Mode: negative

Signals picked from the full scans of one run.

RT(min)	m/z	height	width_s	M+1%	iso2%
4.51	160.893	6.2e1	47	-	-
4.51	250.944	2.9e1	14	-	-
4.57	581.185	1.4e2	7	-	-
4.57	736.046	3.3e1	7	-	-
4.59	577.742	2.7e3	4	-	-
4.59	579.181	2.5e3	5	-	-
4.59	721.054	6.4e2	5	-	-
4.59	720.056	5.8e2	5	-	-
4.59	722.058	4.8e2	5	-	-
4.59	717.057	4.1e2	5	47	86
4.59	1257.265	2.3e2	5	-	-
4.59	695.102	2.2e2	5	-	-
4.59	1284.225	1.0e2	5	-	-
4.59	1171.337	8.8e1	5	-	-
4.59	891.201	5.0e1	6	-	-
4.59	623.168	4.9e1	8	-	-
4.61	577.159	5.1e4	5	32	-
4.61	1155.329	4.4e4	4	63	-
4.61	723.056	8.3e2	5	-	-
4.61	725.078	7.4e2	6	-	-
4.61	1211.256	1.6e2	6	73	-
4.61	811.107	7.3e1	5	-	-
4.61	1212.743	4.3e1	4	-	-
4.63	679.090	6.4e2	6	29	46
4.63	677.092	2.8e2	6	30	-
4.63	727.090	2.6e2	5	40	22
4.63	682.084	1.1e2	5	-	-
4.63	672.086	9.4e1	7	-	-
4.63	823.999	5.9e1	9	-	-
4.63	741.066	5.3e1	5	-	-
4.63	604.119	5.3e1	5	-	-
4.63	645.148	5.0e1	7	-	-
4.63	818.987	4.1e1	8	-	-
4.63	820.985	4.1e1	5	-	-
4.63	804.014	2.5e1	6	-	-
4.66	608.177	1.4e3	3	26	-
4.66	521.205	2.8e2	3	-	-
4.66	567.210	1.9e2	3	-	-
4.66	751.057	1.3e2	4	-	-
4.66	752.067	1.2e2	3	-	-
4.66	747.067	8.7e1	4	-	-
4.66	749.065	7.0e1	6	-	-
4.68	248.936	2.6e1	7	-	-
4.71	115.004	5.0e1	5	-	-
4.71	594.152	4.9e1	10	-	-
4.73	717.285	6.7e1	7	41	-
4.73	585.199	6.5e1	9	-	-
4.76	533.172	7.4e1	6	-	-
4.76	720.033	4.0e1	7	-	-
4.76	248.945	2.5e1	19	-	-
4.78	389.124	1.5e3	4	26	-
4.78	505.137	1.1e3	4	29	-
4.78	561.056	3.4e2	4	-	-
4.78	563.055	1.8e2	4	-	-
4.78	193.050	1.3e2	8	-	-
4.78	708.985	1.1e2	7	-	-
4.78	1067.210	9.7e1	4	-	-
4.78	605.058	8.0e1	5	-	-
4.78	600.062	5.9e1	5	-	-
4.78	342.110	3.2e1	3	-	-
4.80	701.205	4.8e1	4	-	-
4.81	306.075	1.6e2	4	-	-
4.81	649.182	1.5e2	4	-	-
4.85	565.205	3.2e1	8	-	-
4.86	735.077	1.3e3	5	37	-
4.86	732.069	6.6e2	4	72	28
4.86	224.069	5.7e2	4	-	-
4.86	340.081	5.3e2	3	-	-
4.86	807.040	4.2e2	6	-	-
4.86	806.037	3.0e2	3	-	-
4.86	439.000	2.3e2	3	29	-
4.86	738.075	2.2e2	3	-	-
4.86	483.991	1.6e2	6	-	-
4.86	917.246	1.3e2	5	47	-
4.86	730.070	9.2e1	3	-	-
4.86	482.969	8.4e1	6	-	-
4.86	115.004	8.3e1	4	-	-
4.86	164.048	7.8e1	4	-	-
4.86	880.970	7.4e1	4	-	-
4.86	478.964	6.7e1	3	-	-
4.86	835.002	6.0e1	3	-	-
4.86	208.038	5.0e1	8	-	-
4.86	222.053	4.2e1	5	-	-
4.86	427.101	3.7e1	3	-	-
4.86	736.829	3.3e1	7	-	-
4.86	190.888	2.6e1	16	-	-
4.88	339.071	1.2e3	7	-	-
4.88	677.136	3.1e2	5	-	-
4.88	397.008	7.7e1	4	-	-
4.88	839.005	7.1e1	4	-	-
4.88	586.898	4.1e1	4	-	-
4.88	260.898	3.4e1	7	-	-
4.90	158.894	3.8e1	20	-	-
4.93	223.060	4.2e2	4	-	-
4.95	133.014	1.6e2	9	-	-
4.95	164.896	4.9e1	29	-	-
4.97	144.897	2.6e1	26	-	-
4.98	143.900	3.0e1	10	-	-
5.02	389.126	2.3e2	7	31	-
5.02	505.137	1.6e2	7	28	-
5.02	158.893	3.7e1	31	-	-
5.03	561.055	3.9e1	6	-	-
5.07	146.903	3.8e1	6	-	-
5.07	207.033	3.7e1	6	-	-
5.10	416.107	7.5e2	3	-	-
5.19	673.218	5.9e1	7	38	-
5.22	577.163	9.4e1	15	29	-
5.27	161.895	4.7e1	92	-	-
5.27	246.938	2.7e1	6	-	-
5.29	419.136	6.8e2	4	-	-
5.29	535.150	3.7e2	4	-	-
5.29	223.062	6.5e1	5	-	-
5.29	635.064	2.8e1	6	-	-
5.32	248.944	2.8e1	17	-	-
5.32	821.333	2.6e1	4	-	-
5.37	923.290	3.3e1	10	65	-
5.44	140.900	2.8e1	37	-	-
5.46	419.134	3.1e1	9	-	-
5.53	757.233	9.1e1	9	-	-
5.53	250.946	2.8e1	41	-	-
5.53	137.008	2.4e1	5	-	-
5.54	757.244	7.2e1	8	-	-
5.56	403.046	9.3e2	4	26	-
5.58	156.895	6.8e1	197	-	-
5.61	162.894	1.0e2	194	-	-
5.65	144.898	3.1e1	122	-	-
5.68	160.893	7.1e1	262	-	-
5.73	591.172	2.8e2	4	-	-
5.75	302.792	3.1e1	13	-	-
5.82	146.898	3.9e1	21	-	-
5.83	248.937	2.7e1	16	-	-
5.88	627.374	4.6e1	5	-	-
5.90	164.896	4.9e1	120	-	-
5.93	161.897	3.5e1	10	-	-
5.99	116.929	4.4e1	49	-	-
6.00	341.103	5.1e1	4	-	-
6.02	492.106	1.3e2	5	-	-
6.02	487.125	1.2e2	4	25	-
6.02	543.048	3.6e1	7	-	-
6.02	143.899	2.6e1	47	-	-
6.09	146.899	4.1e1	15	-	-
6.19	161.892	3.6e1	5	-	-
6.21	143.898	2.6e1	12	-	-
6.24	302.790	2.6e1	10	-	-
6.33	161.894	4.8e1	177	-	-
6.34	146.897	3.2e1	10	-	-
6.43	248.942	2.4e1	17	-	-
6.50	143.901	2.6e1	25	-	-
6.50	148.902	2.5e1	20	-	-
6.73	159.894	6.8e1	288	-	-
6.85	444.142	3.0e1	5	-	-
6.94	146.900	4.7e1	40	-	-
6.99	146.898	3.4e1	18	-	-
7.04	459.113	5.8e1	7	-	-
7.06	140.902	2.4e1	10	-	-
7.11	140.898	2.7e1	6	-	-
7.12	143.900	2.8e1	11	-	-
7.29	146.900	3.2e1	7	-	-
7.29	143.898	2.7e1	17	-	-
7.33	158.896	4.2e1	20	-	-
7.43	164.896	4.4e1	64	-	-
7.58	158.894	3.6e1	61	-	-
7.64	144.899	3.0e1	15	-	-
7.69	146.900	3.8e1	50	-	-
7.82	162.893	9.6e1	128	-	-
8.03	164.892	4.6e1	11	-	-
8.03	143.900	2.9e1	15	-	-
8.03	144.895	2.6e1	6	-	-
8.11	156.895	5.4e1	154	-	-
8.25	156.897	4.9e1	9	-	-
8.30	144.898	2.5e1	17	-	-
8.42	158.895	2.9e1	11	-	-
8.43	146.901	3.0e1	8	-	-
8.50	144.896	2.6e1	6	-	-
8.54	115.921	3.6e1	83	-	-
8.60	146.898	3.0e1	18	-	-
8.62	158.894	3.3e1	19	-	-
8.67	156.897	4.8e1	12	-	-
8.84	144.898	2.5e1	26	-	-
9.03	635.024	5.0e1	8	-	-
9.05	526.098	2.9e1	11	-	-
9.06	637.023	3.6e1	9	-	-
9.06	630.996	2.5e1	8	-	-
9.08	531.085	4.5e1	14	-	-
9.17	146.899	3.0e1	31	-	-
9.18	293.177	1.1e2	10	19	-
9.18	236.106	6.6e1	9	-	-
9.20	221.157	3.0e1	12	-	-
9.28	158.894	3.1e1	64	-	-
9.57	368.978	5.6e1	13	-	-
9.88	162.895	5.7e1	8	-	-
9.91	161.894	3.8e1	86	-	-
10.19	159.895	4.3e1	65	-	-
10.22	160.891	3.8e1	9	-	-
10.25	162.893	6.4e1	83	-	-
10.41	164.895	3.0e1	61	-	-
10.44	160.893	4.0e1	56	-	-
10.56	158.897	2.4e1	7	-	-
10.66	418.973	5.2e1	10	-	-
10.70	117.929	2.4e1	19	-	-
10.83	156.895	3.1e1	40	-	-
11.10	100.933	2.6e1	15	-	-
11.27	159.894	3.5e1	83	-	-
11.33	164.897	2.5e1	21	-	-
11.50	160.893	3.5e1	66	-	-
11.75	156.896	2.7e1	32	-	-
11.78	265.150	6.2e1	17	-	-
11.85	158.896	2.4e1	37	-	-
12.19	159.896	2.7e1	9	-	-
12.29	593.157	2.4e1	8	-	-
12.52	486.289	3.3e1	23	-	-
12.57	485.286	8.8e1	22	-	-
12.60	100.934	3.4e1	82	-	-
12.63	486.282	2.8e1	14	31	-
13.09	160.894	2.6e1	34	-	-
13.20	713.175	2.4e1	7	-	-
13.26	518.973	3.5e1	11	-	-
13.40	309.175	3.1e1	21	-	-
13.50	117.926	2.5e1	12	-	-
13.72	117.926	2.4e1	9	-	-
13.81	144.924	2.5e1	30	-	-
14.00	713.180	2.6e1	21	-	-
14.28	925.227	2.4e1	10	-	-
14.30	713.188	4.0e1	23	-	-
14.52	655.420	5.1e1	6	-	-
14.68	925.236	4.1e1	22	-	-
14.86	713.189	4.5e1	18	-	-
14.90	926.246	3.6e1	15	-	-
14.96	353.203	2.4e1	35	-	-
15.03	713.179	5.2e1	10	-	-
15.07	925.242	7.5e1	16	-	-
15.24	789.226	2.9e1	6	-	-
15.25	325.185	2.5e1	13	-	-
15.27	715.173	2.5e1	19	72	-
15.29	457.316	4.0e1	8	-	-
15.32	637.155	3.6e1	24	-	-
15.36	117.927	5.8e1	58	-	-
15.36	160.898	2.4e1	14	-	-
15.37	116.926	2.5e2	157	-	-
15.37	926.232	6.7e1	15	-	-
15.37	162.894	3.1e1	34	-	-
15.42	714.185	4.8e1	20	-	-
15.42	789.222	3.1e1	12	-	-
15.54	715.193	3.5e1	20	-	-
15.54	593.170	2.6e1	14	-	-
15.54	114.936	2.5e1	47	-	-
15.59	1001.252	3.1e1	16	-	-
15.59	160.893	2.5e1	24	-	-
15.61	926.241	8.7e1	56	-	-
15.61	789.217	3.4e1	28	-	-
15.63	325.188	2.8e1	39	-	-
15.64	805.211	2.5e1	38	-	-
15.66	925.235	1.4e2	63	-	-
15.66	790.228	2.4e1	8	-	-
15.68	637.153	3.2e1	5	-	-
15.70	713.186	9.8e1	64	-	-
15.70	927.242	4.0e1	24	-	-
15.73	485.286	2.9e1	34	-	-
15.76	613.398	2.9e1	7	-	-
15.76	593.162	2.5e1	8	-	-
15.87	715.179	3.3e1	17	-	-
15.88	637.149	3.4e1	8	-	-
15.90	637.159	2.7e1	13	-	-
15.92	117.925	5.8e1	97	-	-
16.19	101.935	3.8e1	15	-	-
16.39	925.225	5.8e1	13	-	-
16.41	116.189	2.8e1	50	-	-
16.43	201.861	3.0e1	18	-	-
16.48	113.927	5.1e1	92	-	-
16.49	200.859	9.3e1	52	-	-
16.49	926.249	2.9e1	8	-	-
16.56	115.919	4.4e2	150	-	-
16.68	925.225	2.9e1	9	-	-
16.73	201.859	2.7e1	19	-	-
17.04	100.933	1.9e2	115	-	-
17.09	101.933	4.2e1	55	-	-
17.14	925.243	2.6e1	23	-	-
17.19	293.180	3.6e1	42	25	-
17.23	182.989	8.1e1	94	-	-
17.26	200.860	6.0e1	17	-	-
17.53	113.929	3.5e1	18	-	-
17.69	588.898	5.3e1	5	-	-
17.70	112.985	2.4e2	95	4	-
17.70	384.936	5.0e1	5	-	-
17.70	925.236	4.3e1	26	-	-
17.70	157.012	2.4e1	5	-	-
17.72	316.949	9.7e1	4	-	-
17.72	626.882	2.5e1	6	-	-
17.74	248.963	9.4e1	8	-	-
17.74	604.872	3.2e1	6	-	-
17.74	180.976	3.0e1	7	-	-
17.74	144.924	2.9e1	11	-	-
17.75	468.898	3.0e1	5	-	-
17.82	457.790	9.4e1	4	-	-
17.86	388.802	4.1e1	7	-	-
17.89	677.628	3.1e1	5	-	-
17.89	136.908	2.6e1	5	-	-
17.91	103.921	5.6e1	12	-	-
17.91	455.791	3.5e1	10	-	-
17.91	788.564	3.4e1	8	-	-
17.92	453.785	6.9e1	4	-	-
17.92	539.710	5.0e1	11	-	-
17.92	525.711	4.3e1	5	-	-
17.92	729.577	3.1e1	7	-	-
17.92	504.723	2.9e1	7	-	-
17.94	352.855	2.8e2	9	-	-
17.94	146.938	1.7e2	11	-	-
17.94	307.857	1.5e2	12	-	-
17.94	102.949	1.1e2	14	-	-
17.94	654.648	5.8e1	7	-	-
17.94	391.789	5.2e1	12	-	-
17.94	263.867	5.1e1	8	-	-
17.94	350.866	4.6e1	6	-	-
17.94	467.787	3.9e1	5	-	-
17.94	173.872	3.8e1	10	-	-
17.94	616.714	3.2e1	7	-	-
17.94	715.574	3.1e1	13	-	-
17.96	190.929	1.6e2	10	-	-
17.96	469.783	1.4e2	7	-	-
17.96	570.710	1.1e2	14	-	-
17.96	541.712	8.9e1	9	-	-
17.96	218.868	7.5e1	11	-	-
17.96	687.629	6.5e1	9	-	-
17.96	730.569	4.8e1	8	-	-
17.96	395.786	3.2e1	8	-	-
17.96	691.637	3.0e1	8	-	-
17.96	703.639	2.7e1	8	-	-
17.97	217.860	9.3e1	14	-	-
17.97	336.864	7.9e1	5	-	-
17.97	728.559	4.4e1	5	-	-
17.99	833.541	2.6e1	8	-	-
17.99	771.550	2.6e1	10	-	-
18.01	500.787	2.9e1	5	-	-
18.03	568.653	6.9e1	11	-	-
18.03	144.897	3.2e1	29	-	-
18.03	333.766	3.0e1	11	-	-
18.03	378.757	2.5e1	6	-	-
18.04	421.747	6.7e1	10	-	-
18.04	562.635	4.0e1	5	-	-
18.04	711.552	3.9e1	5	-	-
18.04	423.748	3.2e1	5	-	-
18.04	215.827	2.8e1	7	-	-
18.04	751.492	2.7e1	5	-	-
18.06	235.925	4.7e1	13	-	-
18.06	262.856	4.3e1	10	-	-
18.06	216.833	3.6e1	24	-	-
18.06	336.775	3.5e1	8	-	-
18.06	363.713	3.3e1	12	-	-
18.06	665.530	2.5e1	8	-	-
18.06	143.899	2.4e1	15	-	-
18.08	307.790	5.8e1	7	-	-
18.08	161.895	5.6e1	66	-	-
18.08	451.691	4.9e1	18	-	-
18.08	360.722	4.8e1	26	-	-
18.08	303.791	4.4e1	8	-	-
18.08	710.552	4.4e1	7	-	-
18.08	218.829	3.3e1	17	-	-
18.08	188.886	2.7e1	16	-	-
18.09	568.636	4.9e1	10	-	-
18.09	567.642	4.4e1	9	-	-
18.09	146.899	4.3e1	15	-	-
18.09	359.718	3.6e1	21	-	-
18.09	215.832	3.2e1	7	-	-
18.09	402.715	3.2e1	11	-	-
18.09	608.606	2.8e1	7	-	-
18.09	144.901	2.8e1	7	-	-
18.09	364.724	2.7e1	15	-	-
18.09	591.592	2.6e1	10	-	-
18.09	216.829	2.5e1	12	-	-
18.11	308.791	5.6e1	15	-	-
18.11	449.706	3.5e1	14	-	-
18.11	563.646	2.6e1	6	-	-
18.13	304.789	8.3e1	34	-	-
18.13	164.896	6.6e1	8	-	-
18.13	158.894	5.5e1	63	-	-
18.13	450.685	4.8e1	11	-	-
18.13	358.722	3.9e1	10	-	-
18.13	570.649	3.4e1	10	-	-
18.13	357.722	2.8e1	8	-	-
18.14	357.716	4.4e1	10	-	-
18.14	667.533	3.1e1	11	-	-
18.14	520.617	3.1e1	17	-	-
18.14	595.581	2.7e1	10	-	-
18.14	405.718	2.7e1	11	-	-
18.14	187.890	2.6e1	10	-	-
18.14	299.789	2.5e1	9	-	-
18.16	306.790	7.9e1	21	-	-
18.16	302.789	6.8e1	26	-	-
18.16	301.793	3.7e1	14	-	-
18.16	564.636	3.7e1	6	-	-
18.18	305.788	7.3e1	22	-	-
18.18	300.790	3.5e1	19	-	-
18.21	310.784	3.4e1	9	-	-
18.26	164.898	6.4e1	29	-	-
18.28	248.939	3.6e1	6	-	-
18.31	307.788	3.9e1	11	-	-
18.35	146.935	2.7e1	11	-	-
18.37	308.785	4.4e1	17	-	-
18.40	299.787	2.8e1	14	-	-
18.42	303.788	3.5e1	14	-	-
